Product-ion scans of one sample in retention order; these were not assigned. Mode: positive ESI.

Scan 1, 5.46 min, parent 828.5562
184.073|116
645.481|15
769.478|15
810.602|102
828.563|999

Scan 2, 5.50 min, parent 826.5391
184.071|53
621.489|9
643.472|90
767.464|101
808.587|238
826.548|999

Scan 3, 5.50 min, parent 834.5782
184.074|10
211.149|6
227.176|8
239.237|6
293.226|27
311.236|47
313.275|300
385.275|55
415.267|7
489.309|37
561.305|31
623.500|30
641.516|102
649.518|52
749.560|6
776.567|22
817.553|18
831.888|6
834.576|999

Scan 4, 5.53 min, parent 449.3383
59.063|474
165.091|15
166.095|12
431.384|134
449.343|999

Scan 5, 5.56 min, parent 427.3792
57.073|24
81.071|25
95.089|49
105.028|71
107.085|19
121.102|66
139.111|104
139.117|22
149.021|54
165.085|67
167.106|24
185.115|791
203.117|94
203.133|54
262.985|87
297.245|76
315.258|240
341.123|35
344.199|35
344.973|23
383.183|154
397.260|38
409.400|38
410.401|153
427.373|999

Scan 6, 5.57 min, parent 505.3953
59.062|151
151.073|23
165.092|11
167.068|101
177.086|21
177.163|10
179.067|21
191.107|19
205.125|24
209.080|89
217.122|22
219.138|11
343.260|11
392.287|23
399.374|12
415.353|43
427.356|82
427.375|22
433.378|10
445.344|13
445.376|92
447.367|10
457.360|20
470.368|13
487.359|30
487.388|101
487.418|10
505.393|999

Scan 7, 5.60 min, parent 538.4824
59.061|24
71.087|15
88.113|419
102.129|13
165.080|17
177.099|29
187.125|24
193.124|12
209.112|26
223.065|33
223.139|26
233.159|34
251.161|70
279.195|52
307.222|15
391.313|17
391.327|39
391.341|26
409.313|40
409.336|122
451.378|546
503.474|20
520.359|20
521.439|20
538.486|999

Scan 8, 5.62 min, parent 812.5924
184.073|120
601.517|23
703.521|24
752.527|30
753.499|28
754.542|999
804.561|45
812.581|718

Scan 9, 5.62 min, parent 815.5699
184.073|196
219.174|482
233.191|293
362.175|25
389.206|35
506.239|25
609.273|71
625.514|39
626.528|267
632.479|115
643.468|141
755.500|46
756.479|42
757.528|30
757.571|61
767.463|222
767.507|43
768.455|43
798.556|168
802.540|142
803.516|47
803.539|69
803.572|31
804.561|999
804.617|38
805.573|94
812.924|25
813.073|25

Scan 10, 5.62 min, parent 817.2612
59.061|27
163.113|30
179.104|135
184.074|280
219.173|403
220.180|55
235.164|41
364.200|28
470.223|41
526.299|88
536.340|51
564.349|42
582.348|64
632.361|59
644.478|67
688.400|77
730.547|999
758.454|65
758.508|49
782.517|58
799.561|54
800.512|70
800.533|197
804.544|108
805.574|210
806.551|66
806.583|63
807.567|38

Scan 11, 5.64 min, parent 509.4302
59.062|303
59.074|86
88.109|12
118.086|14
119.026|337
187.023|54
251.164|62
279.170|66
301.140|273
391.278|104
409.327|133
451.389|223
491.444|232
509.429|999

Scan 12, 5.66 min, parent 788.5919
184.072|134
730.540|999

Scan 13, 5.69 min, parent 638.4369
88.113|167
223.053|31
279.110|25
335.180|34
453.120|50
509.184|199
565.251|138
621.313|999
638.436|901

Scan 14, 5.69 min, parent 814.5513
184.073|117
756.557|999

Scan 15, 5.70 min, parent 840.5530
184.072|93
781.559|115
782.565|999
802.528|25
803.541|41
804.553|28

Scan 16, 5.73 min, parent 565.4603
59.062|146
177.089|20
429.372|157
489.396|598
505.451|36
547.442|25
548.362|15
565.458|999

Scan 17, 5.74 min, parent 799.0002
149.021|261
184.071|999
185.080|275
262.253|55
264.267|73
391.280|784
391.291|156
391.302|346
392.276|178
478.326|147
496.346|50
600.509|110
618.555|223
740.473|244
740.536|183
757.554|309
780.566|314
780.656|63
795.532|253
798.990|190

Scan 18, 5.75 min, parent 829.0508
146.983|94
184.072|999
185.076|113
219.179|79
623.485|79
643.454|209
644.487|255
645.487|597
646.486|364
756.574|165
768.486|108
769.459|521
770.466|166
778.519|122
780.560|294
781.549|95
781.580|102
793.488|82
802.534|434
803.543|328
804.565|899
805.564|707
806.544|364
806.572|108
810.584|110
811.584|124
826.534|688
829.057|772

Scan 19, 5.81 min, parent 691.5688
184.073|272
185.075|9
301.143|60
413.269|202
593.506|8
691.576|999

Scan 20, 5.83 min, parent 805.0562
125.000|28
184.073|999
185.076|67
703.578|46
725.567|21
756.570|34
757.564|39
778.541|52
779.546|44
780.559|48
781.555|30
802.543|56
803.541|41
805.055|50

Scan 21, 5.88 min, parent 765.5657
184.073|155
185.077|20
542.492|13
543.495|6
580.542|11
621.484|6
622.498|6
624.509|12
645.491|11
666.490|30
667.488|12
703.576|69
704.582|11
705.592|8
706.565|14
707.544|10
707.577|13
725.561|128
726.562|45
727.569|5
745.482|9
746.490|6
756.560|10
757.561|10
763.153|5
765.562|999

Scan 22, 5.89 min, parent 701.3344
184.071|999
264.278|105
502.332|36
684.467|84

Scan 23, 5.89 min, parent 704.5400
86.097|36
124.999|87
184.073|999
184.962|44
185.075|466
686.570|207
702.337|99

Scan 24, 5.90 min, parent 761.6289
184.073|183
703.577|999

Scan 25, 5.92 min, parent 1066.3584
184.069|90
666.473|115
703.574|999
704.542|21
704.578|447
704.610|110
725.550|274
725.579|234
725.614|21
726.518|31
726.573|368
782.540|22
782.583|109
804.579|40
806.570|294
828.563|56
1066.371|190

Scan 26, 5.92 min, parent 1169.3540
184.071|53
666.485|63
667.502|40
703.576|328
704.544|28
704.585|173
725.562|528
726.560|387
727.569|141
728.530|43
769.474|34
770.484|39
778.538|31
782.564|37
782.581|30
783.556|28
804.550|147
804.620|37
805.533|29
805.559|66
806.557|90
806.598|59
807.576|69
828.555|311
829.572|201
830.550|63
830.583|36
1169.348|999

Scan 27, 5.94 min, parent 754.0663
184.073|373
542.485|75
542.514|32
621.493|111
666.488|215
667.480|22
703.584|740
704.590|31
706.531|28
706.553|21
707.533|35
707.559|31
708.550|46
725.556|999
726.569|22
745.484|103
754.062|214

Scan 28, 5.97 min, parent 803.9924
125.000|21
146.980|50
184.073|999
185.075|50
219.174|27
220.179|23
413.270|30
595.468|22
599.503|78
621.488|491
645.486|21
744.464|25
744.556|48
745.482|458
745.559|913
778.539|168
779.544|128
782.575|458
783.578|549
784.583|191
785.601|23
801.988|23

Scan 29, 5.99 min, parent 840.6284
184.073|107
657.489|21
781.483|24
782.574|999

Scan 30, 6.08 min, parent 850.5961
184.072|117
496.343|9
732.570|6
733.545|9
806.571|307
850.598|999

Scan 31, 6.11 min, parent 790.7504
184.072|195
369.352|999
386.384|28
404.391|408
649.510|34
649.542|25
732.555|439
756.561|30

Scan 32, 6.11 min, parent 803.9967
125.003|40
184.072|999
185.069|48
185.082|41
185.109|29
219.171|92
220.176|39
221.176|32
621.469|53
621.492|132
663.542|27
782.563|621
782.602|228
783.534|144
783.575|916
783.632|45
784.557|268
784.591|188
787.428|30
801.007|60

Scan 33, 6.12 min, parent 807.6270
86.097|51
124.999|119
184.072|999
184.857|85
184.967|42
185.074|463
496.341|43
497.345|48
551.335|30
624.509|33
805.003|312

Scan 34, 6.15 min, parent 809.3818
124.999|48
184.073|999
185.076|501
186.077|334
187.080|47
807.001|98

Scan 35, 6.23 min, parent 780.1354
184.073|300
185.075|41
597.489|69
721.480|92
758.574|674
759.577|999
760.579|543

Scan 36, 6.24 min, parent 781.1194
86.095|28
146.981|114
184.073|937
185.076|87
186.079|41
465.246|35
526.343|34
575.502|103
576.481|43
576.513|89
597.485|479
598.493|446
621.490|84
639.542|37
721.479|554
722.486|544
745.472|96
745.507|40
758.572|999
759.576|865
760.585|859
761.579|573
762.596|255
779.059|32

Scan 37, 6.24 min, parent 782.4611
86.097|52
124.999|122
166.062|25
184.073|999
184.857|102
184.965|30
185.065|91
185.168|67
478.330|35
496.342|117
526.332|48
599.503|30
780.080|318

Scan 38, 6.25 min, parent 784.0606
86.097|27
125.000|64
184.073|999
185.076|310
186.077|47
781.076|37

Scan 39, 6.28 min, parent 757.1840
124.998|30
184.072|999
185.075|88
186.081|23
496.345|23
575.484|60
616.540|57

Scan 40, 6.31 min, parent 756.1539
125.000|30
184.073|999
185.076|78
615.532|56
615.559|49

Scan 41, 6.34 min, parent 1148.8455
184.072|83
598.504|36
623.505|95
623.550|32
721.438|26
758.576|999
759.573|258
780.551|512
780.583|196
781.551|207
781.589|40
782.578|174
808.575|44
808.598|62
809.610|78
1148.847|377

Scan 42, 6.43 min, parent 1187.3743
184.073|62
623.502|34
747.496|66
758.580|34
780.559|23
782.563|50
784.588|740
785.594|100
786.599|21
804.568|27
806.571|999
807.572|160
808.586|91
809.596|29
831.576|27
1187.362|313

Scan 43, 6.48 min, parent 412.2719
86.098|39
124.999|23
163.015|25
247.096|51
295.194|50
296.201|32
319.194|124
320.192|112
321.211|21
322.215|26
345.211|999
346.215|575
412.272|669

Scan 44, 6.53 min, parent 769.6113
184.073|58
579.538|118
580.542|999
628.533|48
752.557|108

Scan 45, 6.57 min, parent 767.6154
184.073|999
185.076|184
339.290|33
340.294|42
527.334|32
582.548|23
625.521|63
626.526|802
765.134|48

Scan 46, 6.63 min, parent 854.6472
184.074|111
671.506|23
796.587|999

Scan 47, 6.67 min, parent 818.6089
184.074|217
760.590|999
818.616|925

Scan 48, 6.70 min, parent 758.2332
124.999|22
184.073|999
185.076|80
740.619|23
756.189|23

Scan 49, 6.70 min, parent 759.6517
124.999|21
184.073|999
185.075|156
186.078|37

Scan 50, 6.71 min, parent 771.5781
184.073|463
185.077|52
577.521|31
599.504|83
723.497|130
760.592|999
761.597|72
762.591|23

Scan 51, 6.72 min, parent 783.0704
146.981|62
184.073|999
577.519|97
578.522|55
599.503|281
600.509|134
723.498|342
724.500|236
760.590|22
783.070|65

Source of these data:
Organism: Mus musculus
Material: plasma
Strain: C57BL/6
Treatment: high-fat diet
Time: 24 weeks of age
Title: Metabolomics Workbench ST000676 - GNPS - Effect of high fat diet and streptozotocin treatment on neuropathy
